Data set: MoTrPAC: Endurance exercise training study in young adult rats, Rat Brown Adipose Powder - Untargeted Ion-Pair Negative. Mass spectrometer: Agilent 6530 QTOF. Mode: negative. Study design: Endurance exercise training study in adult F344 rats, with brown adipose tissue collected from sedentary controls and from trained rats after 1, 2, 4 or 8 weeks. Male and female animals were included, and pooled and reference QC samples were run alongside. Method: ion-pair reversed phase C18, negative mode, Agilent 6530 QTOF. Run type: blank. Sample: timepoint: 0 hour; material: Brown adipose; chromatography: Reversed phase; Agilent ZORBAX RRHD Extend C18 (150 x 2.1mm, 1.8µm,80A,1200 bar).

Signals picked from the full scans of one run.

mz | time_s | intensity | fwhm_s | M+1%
767.037 | 777 | 1.9e3 | 7 | -
415.017 | 777 | 1.8e3 | 9 | -
676.032 | 777 | 1.5e3 | 15 | -
359.002 | 777 | 1.5e3 | 13 | -
826.022 | 777 | 1.4e3 | 33 | -
723.044 | 778 | 2.8e3 | 15 | -
630.032 | 778 | 1.7e3 | 12 | -
431.018 | 778 | 1.5e3 | 14 | -
666.041 | 778 | 1.4e3 | 22 | -
510.019 | 778 | 1.4e3 | 19 | -
483.025 | 779 | 3.5e3 | 5 | -
667.047 | 779 | 3.4e3 | 13 | -
485.019 | 779 | 2.9e3 | 24 | -
280.159 | 779 | 2.9e3 | 75 | -
495.025 | 779 | 2.7e3 | 30 | -
695.037 | 779 | 2.4e3 | 22 | -
401.009 | 779 | 2.0e3 | 12 | -
811.049 | 779 | 2.0e3 | 4 | -
799.052 | 779 | 1.8e3 | 12 | -
791.047 | 779 | 1.5e3 | 20 | -
863.036 | 779 | 1.4e3 | 8 | -
899.038 | 779 | 1.3e3 | 6 | -
661.039 | 780 | 3.4e3 | 24 | -
489.013 | 780 | 2.7e3 | 4 | -
443.017 | 780 | 1.9e3 | 18 | -
395.010 | 780 | 1.7e3 | 20 | -
624.046 | 780 | 1.7e3 | 16 | -
363.008 | 780 | 1.7e3 | 18 | -
692.031 | 780 | 1.5e3 | 17 | -
454.049 | 780 | 1.5e3 | 5 | -
845.037 | 780 | 1.4e3 | 11 | -
621.036 | 781 | 4.2e3 | 30 | -
625.040 | 781 | 3.7e3 | 7 | -
685.044 | 781 | 3.1e3 | 18 | -
683.045 | 781 | 2.8e3 | 16 | -
606.035 | 781 | 2.6e3 | 13 | -
938.142 | 781 | 2.3e3 | 7 | -
556.035 | 781 | 2.0e3 | 12 | -
544.036 | 781 | 2.0e3 | 12 | -
534.028 | 781 | 1.8e3 | 15 | -
429.016 | 781 | 1.8e3 | 15 | -
1023.117 | 781 | 1.8e3 | 7 | -
417.013 | 781 | 1.8e3 | 24 | -
383.010 | 781 | 1.7e3 | 13 | -
849.040 | 781 | 1.7e3 | 14 | -
555.354 | 781 | 1.7e3 | 5 | -
415.012 | 781 | 1.3e3 | 6 | -
546.036 | 782 | 1.6e3 | 10 | -
1108.096 | 782 | 1.6e3 | 6 | -
407.010 | 782 | 1.5e3 | 4 | -
861.041 | 782 | 1.4e3 | 11 | -
371.009 | 782 | 1.3e3 | 7 | -
428.277 | 783 | 2.9e3 | 8 | -
755.048 | 783 | 2.2e3 | 15 | -
528.031 | 783 | 1.6e3 | 24 | -
680.031 | 783 | 1.4e3 | 11 | -
492.016 | 783 | 1.3e3 | 10 | -
544.027 | 784 | 2.0e3 | 16 | -
720.039 | 784 | 1.4e3 | 12 | -
457.015 | 785 | 2.3e3 | 24 | -
343.259 | 785 | 2.1e3 | 4 | -
636.036 | 785 | 1.9e3 | 12 | -
405.013 | 785 | 1.7e3 | 17 | -
772.054 | 785 | 1.4e3 | 7 | -
479.022 | 786 | 3.8e3 | 29 | -
469.025 | 786 | 3.6e3 | 19 | -
507.023 | 786 | 3.3e3 | 36 | -
401.339 | 786 | 3.0e3 | 8 | -
439.012 | 786 | 2.5e3 | 18 | -
576.035 | 786 | 2.2e3 | 16 | -
542.333 | 786 | 1.8e3 | 4 | -
853.032 | 786 | 1.8e3 | 16 | -
385.270 | 787 | 4.4e3 | 7 | -
455.014 | 787 | 4.0e3 | 50 | -
143.107 | 787 | 3.3e3 | 4 | -
332.182 | 787 | 2.9e3 | 5 | -
713.039 | 787 | 2.8e3 | 22 | -
564.030 | 787 | 2.4e3 | 44 | -
546.028 | 787 | 2.4e3 | 26 | -
594.026 | 787 | 2.4e3 | 9 | -
381.000 | 787 | 2.3e3 | 37 | -
520.027 | 787 | 1.9e3 | 16 | -
706.042 | 787 | 1.6e3 | 15 | -
543.028 | 788 | 4.1e3 | 28 | -
539.023 | 788 | 4.1e3 | 53 | -
691.041 | 788 | 4.0e3 | 28 | -
637.043 | 788 | 3.9e3 | 10 | -
497.021 | 788 | 3.9e3 | 30 | -
571.031 | 788 | 3.8e3 | 14 | -
493.020 | 788 | 3.5e3 | 34 | -
443.013 | 788 | 2.5e3 | 14 | -
395.007 | 788 | 2.1e3 | 28 | -
650.038 | 788 | 2.0e3 | 13 | -
381.006 | 788 | 2.0e3 | 19 | -
425.007 | 788 | 2.0e3 | 10 | -
516.021 | 788 | 1.8e3 | 35 | -
670.047 | 788 | 1.7e3 | 17 | -
389.002 | 788 | 1.7e3 | 5 | -
732.053 | 788 | 1.6e3 | 11 | -
865.043 | 788 | 1.6e3 | 14 | -
554.023 | 788 | 1.6e3 | 7 | -
502.023 | 788 | 1.5e3 | 21 | -
891.054 | 788 | 1.4e3 | 7 | -
714.052 | 788 | 1.3e3 | 6 | -
614.027 | 789 | 3.5e3 | 13 | -
481.020 | 789 | 3.3e3 | 36 | -
556.020 | 789 | 2.6e3 | 33 | -
433.015 | 789 | 2.6e3 | 14 | -
419.008 | 789 | 2.2e3 | 13 | -
658.040 | 789 | 2.0e3 | 17 | -
417.006 | 789 | 1.9e3 | 19 | -
375.002 | 789 | 1.7e3 | 26 | -
343.000 | 789 | 1.6e3 | 31 | -
557.031 | 790 | 4.3e3 | 44 | -
517.017 | 790 | 4.2e3 | 49 | -
603.036 | 790 | 4.0e3 | 45 | -
687.044 | 790 | 3.9e3 | 44 | -
465.015 | 790 | 3.4e3 | 34 | -
469.016 | 790 | 3.1e3 | 21 | -
467.017 | 790 | 2.8e3 | 30 | -
445.013 | 790 | 2.7e3 | 21 | -
435.011 | 790 | 2.3e3 | 42 | -
562.032 | 790 | 2.3e3 | 34 | -
560.027 | 790 | 2.2e3 | 14 | -
431.011 | 790 | 2.0e3 | 9 | -
911.026 | 790 | 1.8e3 | 8 | -
863.039 | 790 | 1.8e3 | 7 | -
522.026 | 790 | 1.5e3 | 8 | -
346.296 | 790 | 1.4e3 | 20 | -
738.044 | 790 | 1.3e3 | 17 | -
933.042 | 790 | 1.3e3 | 18 | -
541.026 | 791 | 4.2e3 | 31 | -
499.019 | 791 | 4.2e3 | 52 | 39
503.013 | 791 | 3.7e3 | 47 | -
375.178 | 791 | 3.4e3 | 5 | -
701.045 | 791 | 3.4e3 | 40 | -
447.017 | 791 | 2.7e3 | 30 | -
459.013 | 791 | 2.5e3 | 14 | -
475.085 | 791 | 2.5e3 | 4 | -
620.045 | 791 | 2.2e3 | 6 | -
558.327 | 791 | 2.1e3 | 4 | -
706.049 | 791 | 2.0e3 | 10 | -
690.046 | 791 | 1.9e3 | 21 | -
387.007 | 791 | 1.9e3 | 4 | -
680.043 | 791 | 1.9e3 | 10 | -
702.039 | 791 | 1.8e3 | 15 | -
369.002 | 791 | 1.6e3 | 17 | -
875.040 | 791 | 1.5e3 | 23 | -
525.025 | 792 | 4.1e3 | 57 | -
463.013 | 792 | 3.0e3 | 48 | -
658.047 | 792 | 2.9e3 | 9 | -
451.008 | 792 | 2.8e3 | 33 | -
548.026 | 792 | 2.1e3 | 26 | -
415.012 | 792 | 1.8e3 | 22 | -
399.005 | 792 | 1.7e3 | 10 | -
512.024 | 792 | 1.5e3 | 9 | -
486.007 | 792 | 1.4e3 | 15 | -
305.021 | 792 | 1.4e3 | 37 | -
325.008 | 792 | 1.3e3 | 11 | -
491.009 | 793 | 4.0e3 | 42 | -
471.008 | 793 | 3.6e3 | 37 | -
799.043 | 793 | 2.6e3 | 14 | 52
618.029 | 793 | 2.4e3 | 30 | -
393.002 | 793 | 1.8e3 | 29 | -
738.057 | 793 | 1.7e3 | 7 | -
542.022 | 793 | 1.6e3 | 11 | -
478.015 | 793 | 1.3e3 | 6 | -
535.022 | 794 | 3.9e3 | 27 | -
413.005 | 794 | 2.6e3 | 44 | -
873.046 | 794 | 2.1e3 | 19 | -
985.003 | 794 | 1.8e3 | 19 | -
834.044 | 794 | 1.4e3 | 27 | -
511.018 | 795 | 4.2e3 | 34 | -
485.013 | 795 | 3.5e3 | 34 | -
453.009 | 795 | 3.1e3 | 34 | -
652.040 | 795 | 2.7e3 | 21 | -
449.017 | 795 | 2.6e3 | 34 | -
425.009 | 795 | 2.1e3 | 14 | -
356.997 | 795 | 1.8e3 | 32 | -
518.017 | 795 | 1.7e3 | 16 | -
391.002 | 795 | 1.7e3 | 15 | -
776.037 | 795 | 1.5e3 | 16 | -
653.038 | 796 | 4.2e3 | 58 | -
681.039 | 796 | 4.1e3 | 22 | 50
477.017 | 796 | 3.6e3 | 26 | -
459.007 | 796 | 3.2e3 | 25 | -
576.029 | 796 | 2.5e3 | 20 | -
678.045 | 796 | 2.3e3 | 10 | -
881.057 | 796 | 2.2e3 | 28 | -
826.029 | 796 | 2.1e3 | 13 | -
407.004 | 796 | 2.1e3 | 15 | -
363.004 | 796 | 1.9e3 | 31 | -
812.038 | 796 | 1.8e3 | 20 | -
395.882 | 796 | 1.7e3 | 30 | -
661.039 | 797 | 4.4e3 | 21 | -
545.019 | 797 | 4.3e3 | 34 | -
571.033 | 797 | 4.2e3 | 5 | -
497.015 | 797 | 3.7e3 | 24 | -
765.048 | 797 | 3.2e3 | 26 | -
660.042 | 797 | 2.7e3 | 24 | -
636.037 | 797 | 2.6e3 | 26 | -
532.024 | 797 | 2.2e3 | 32 | -
604.032 | 797 | 2.1e3 | 21 | -
778.050 | 797 | 1.9e3 | 9 | -
411.007 | 797 | 1.9e3 | 20 | -
891.043 | 797 | 1.7e3 | 22 | -
502.016 | 797 | 1.7e3 | 13 | -
937.061 | 797 | 1.5e3 | 10 | -
534.022 | 797 | 1.5e3 | 8 | -
1066.934 | 797 | 1.3e3 | 13 | -
617.030 | 798 | 4.2e3 | 40 | -
495.017 | 798 | 3.5e3 | 24 | -
401.005 | 798 | 2.9e3 | 34 | -
680.048 | 798 | 2.7e3 | 5 | -
550.020 | 798 | 2.4e3 | 32 | -
131.945 | 798 | 2.3e3 | 19 | -
893.064 | 798 | 2.0e3 | 31 | -
386.995 | 798 | 1.9e3 | 7 | -
506.016 | 798 | 1.9e3 | 31 | -
554.014 | 798 | 1.7e3 | 13 | -
897.040 | 798 | 1.6e3 | 15 | -
925.053 | 798 | 1.5e3 | 16 | -
937.044 | 798 | 1.3e3 | 11 | -
699.034 | 799 | 4.3e3 | 60 | 45
501.022 | 799 | 4.0e3 | 17 | -
475.011 | 799 | 3.1e3 | 24 | -
570.025 | 799 | 2.5e3 | 44 | -
447.009 | 799 | 2.4e3 | 14 | -
863.049 | 799 | 2.1e3 | 10 | -
431.004 | 799 | 2.1e3 | 16 | -
907.060 | 799 | 1.9e3 | 17 | -
60.186 | 799 | 1.9e3 | 8 | -
802.056 | 799 | 1.7e3 | 8 | -
348.996 | 799 | 1.5e3 | 17 | -
816.055 | 799 | 1.4e3 | 21 | -
488.018 | 799 | 1.4e3 | 16 | -
553.023 | 800 | 4.4e3 | 29 | -
547.020 | 800 | 4.3e3 | 14 | -
764.047 | 800 | 2.1e3 | 15 | -
558.026 | 800 | 1.9e3 | 20 | -
919.049 | 800 | 1.8e3 | 25 | -
60.226 | 800 | 1.8e3 | 5 | -
348.991 | 800 | 1.6e3 | 11 | -
929.057 | 800 | 1.6e3 | 44 | -
496.305 | 800 | 1.4e3 | 7 | -
923.054 | 800 | 1.3e3 | 28 | -
495.012 | 801 | 4.2e3 | 19 | -
483.013 | 801 | 3.9e3 | 27 | 28
501.011 | 801 | 3.6e3 | 23 | -
479.012 | 801 | 3.3e3 | 26 | -
654.041 | 801 | 3.0e3 | 30 | -
608.036 | 801 | 2.7e3 | 41 | -
578.035 | 801 | 2.5e3 | 39 | -
410.999 | 801 | 2.4e3 | 17 | -
718.043 | 801 | 2.4e3 | 21 | -
409.004 | 801 | 1.9e3 | 24 | -
798.055 | 801 | 1.8e3 | 24 | -
917.057 | 801 | 1.8e3 | 40 | -
524.013 | 801 | 1.4e3 | 10 | -
60.146 | 801 | 1.3e3 | 5 | -
559.023 | 802 | 4.0e3 | 12 | -
571.028 | 802 | 3.7e3 | 12 | -
477.012 | 802 | 3.7e3 | 4 | -
521.017 | 802 | 3.5e3 | 20 | -
843.053 | 802 | 3.1e3 | 34 | -
421.010 | 802 | 2.5e3 | 29 | -
686.045 | 802 | 2.5e3 | 29 | -
891.062 | 802 | 1.9e3 | 6 | -
358.197 | 802 | 1.8e3 | 14 | -
796.054 | 802 | 1.7e3 | 18 | -
536.017 | 802 | 1.7e3 | 23 | -
62.988 | 802 | 1.5e3 | 8 | -
527.023 | 803 | 4.3e3 | 68 | -
509.016 | 803 | 3.8e3 | 41 | -
541.011 | 803 | 3.7e3 | 23 | 42
441.005 | 803 | 3.4e3 | 49 | -
630.036 | 803 | 3.4e3 | 30 | -
837.049 | 803 | 3.2e3 | 44 | -
439.006 | 803 | 3.1e3 | 26 | -
841.042 | 803 | 3.1e3 | 13 | -
672.044 | 803 | 3.1e3 | 47 | -
602.033 | 803 | 2.8e3 | 36 | -
676.039 | 803 | 2.8e3 | 11 | -
702.044 | 803 | 2.6e3 | 40 | -
461.015 | 803 | 2.6e3 | 38 | -
588.035 | 803 | 2.6e3 | 34 | -
724.053 | 803 | 2.2e3 | 13 | -
520.026 | 803 | 2.1e3 | 10 | -
732.053 | 803 | 1.9e3 | 8 | -
406.998 | 803 | 1.9e3 | 19 | -
889.052 | 803 | 1.9e3 | 30 | -
536.008 | 803 | 1.8e3 | 29 | -
907.068 | 803 | 1.7e3 | 27 | -
919.057 | 803 | 1.7e3 | 15 | -
698.099 | 803 | 1.7e3 | 10 | -
903.047 | 803 | 1.6e3 | 20 | -
939.049 | 803 | 1.5e3 | 22 | -
403.003 | 803 | 1.3e3 | 11 | -
941.055 | 803 | 1.3e3 | 29 | -
678.039 | 804 | 3.2e3 | 46 | -
598.034 | 804 | 2.8e3 | 41 | -
792.050 | 804 | 2.0e3 | 27 | -
716.052 | 804 | 1.9e3 | 22 | -
532.027 | 804 | 1.7e3 | 13 | -
1039.231 | 804 | 1.7e3 | 20 | -
981.959 | 804 | 1.5e3 | 65 | -
342.994 | 804 | 1.3e3 | 13 | -
642.039 | 805 | 3.2e3 | 39 | -
489.014 | 805 | 3.0e3 | 34 | -
638.037 | 805 | 2.7e3 | 54 | -
660.031 | 805 | 2.7e3 | 5 | -
620.033 | 805 | 2.6e3 | 32 | -
392.996 | 805 | 2.0e3 | 16 | -
572.025 | 805 | 2.0e3 | 20 | -
931.058 | 805 | 1.5e3 | 31 | -
947.053 | 805 | 1.5e3 | 11 | -
518.007 | 805 | 1.3e3 | 18 | -
783.049 | 806 | 4.3e3 | 39 | 59
781.043 | 806 | 4.3e3 | 49 | -
589.023 | 806 | 4.3e3 | 20 | 57
603.026 | 806 | 4.3e3 | 17 | -
513.023 | 806 | 4.2e3 | 38 | 50
789.042 | 806 | 4.1e3 | 43 | -
823.046 | 806 | 3.9e3 | 37 | 55
805.045 | 806 | 3.8e3 | 51 | -
827.043 | 806 | 3.5e3 | 32 | -
650.031 | 806 | 2.9e3 | 36 | -
724.043 | 806 | 2.9e3 | 41 | -
658.042 | 806 | 2.9e3 | 16 | -
610.037 | 806 | 2.8e3 | 53 | -
419.001 | 806 | 2.6e3 | 32 | -
640.040 | 806 | 2.6e3 | 52 | -
580.034 | 806 | 2.5e3 | 42 | -
586.020 | 806 | 2.2e3 | 33 | -
449.007 | 806 | 2.1e3 | 22 | -
870.058 | 806 | 1.3e3 | 11 | -
719.039 | 807 | 4.4e3 | 53 | -
757.040 | 807 | 4.4e3 | 49 | -
807.047 | 807 | 4.2e3 | 46 | -
767.043 | 807 | 4.2e3 | 47 | 59
835.052 | 807 | 3.7e3 | 49 | 49
799.050 | 807 | 3.6e3 | 36 | -
557.022 | 807 | 3.6e3 | 21 | -
507.016 | 807 | 3.5e3 | 19 | -
815.046 | 807 | 3.3e3 | 26 | -
690.045 | 807 | 3.3e3 | 33 | -
628.032 | 807 | 3.1e3 | 32 | -
839.048 | 807 | 3.0e3 | 33 | -
600.023 | 807 | 2.8e3 | 49 | -
670.043 | 807 | 2.8e3 | 16 | -
684.043 | 807 | 2.8e3 | 40 | -
694.037 | 807 | 2.7e3 | 9 | -
863.060 | 807 | 2.7e3 | 39 | -
855.045 | 807 | 2.7e3 | 26 | -
871.049 | 807 | 2.5e3 | 27 | -
374.993 | 807 | 2.4e3 | 18 | -
905.061 | 807 | 2.0e3 | 29 | -
548.015 | 807 | 2.0e3 | 18 | -
846.065 | 807 | 1.9e3 | 8 | -
915.053 | 807 | 1.7e3 | 29 | -
530.017 | 807 | 1.7e3 | 32 | -
407.003 | 807 | 1.6e3 | 6 | -
923.068 | 807 | 1.4e3 | 24 | -
927.048 | 807 | 1.4e3 | 35 | -
753.044 | 808 | 4.2e3 | 47 | -
803.043 | 808 | 4.2e3 | 28 | -
553.012 | 808 | 3.4e3 | 23 | -
628.040 | 808 | 3.4e3 | 11 | -
614.031 | 808 | 3.3e3 | 48 | -
756.048 | 808 | 3.2e3 | 37 | -
612.033 | 808 | 3.2e3 | 47 | -
115.921 | 808 | 3.1e3 | 76 | -
616.034 | 808 | 3.0e3 | 31 | -
529.062 | 808 | 2.9e3 | 8 | -
648.034 | 808 | 2.9e3 | 49 | -
879.055 | 808 | 2.8e3 | 36 | -
855.053 | 808 | 2.8e3 | 22 | 71
859.049 | 808 | 2.6e3 | 31 | -
700.039 | 808 | 2.5e3 | 36 | -
552.022 | 808 | 2.4e3 | 36 | -
820.061 | 808 | 2.3e3 | 7 | -
131.945 | 808 | 2.2e3 | 27 | -
398.992 | 808 | 2.0e3 | 20 | -
891.051 | 808 | 1.9e3 | 14 | -
895.058 | 808 | 1.9e3 | 35 | -
909.057 | 808 | 1.8e3 | 41 | -
913.059 | 808 | 1.8e3 | 34 | -
427.002 | 808 | 1.8e3 | 10 | -
585.329 | 808 | 1.7e3 | 5 | -
368.997 | 808 | 1.6e3 | 15 | -
542.023 | 808 | 1.6e3 | 9 | -
575.018 | 809 | 4.3e3 | 21 | -
833.048 | 809 | 3.5e3 | 44 | -
632.030 | 809 | 3.2e3 | 51 | -
457.008 | 809 | 3.0e3 | 32 | -
736.047 | 809 | 2.9e3 | 56 | -
624.035 | 809 | 2.7e3 | 42 | -
682.032 | 809 | 2.7e3 | 13 | -
437.003 | 809 | 2.5e3 | 5 | -
734.044 | 809 | 2.4e3 | 17 | -
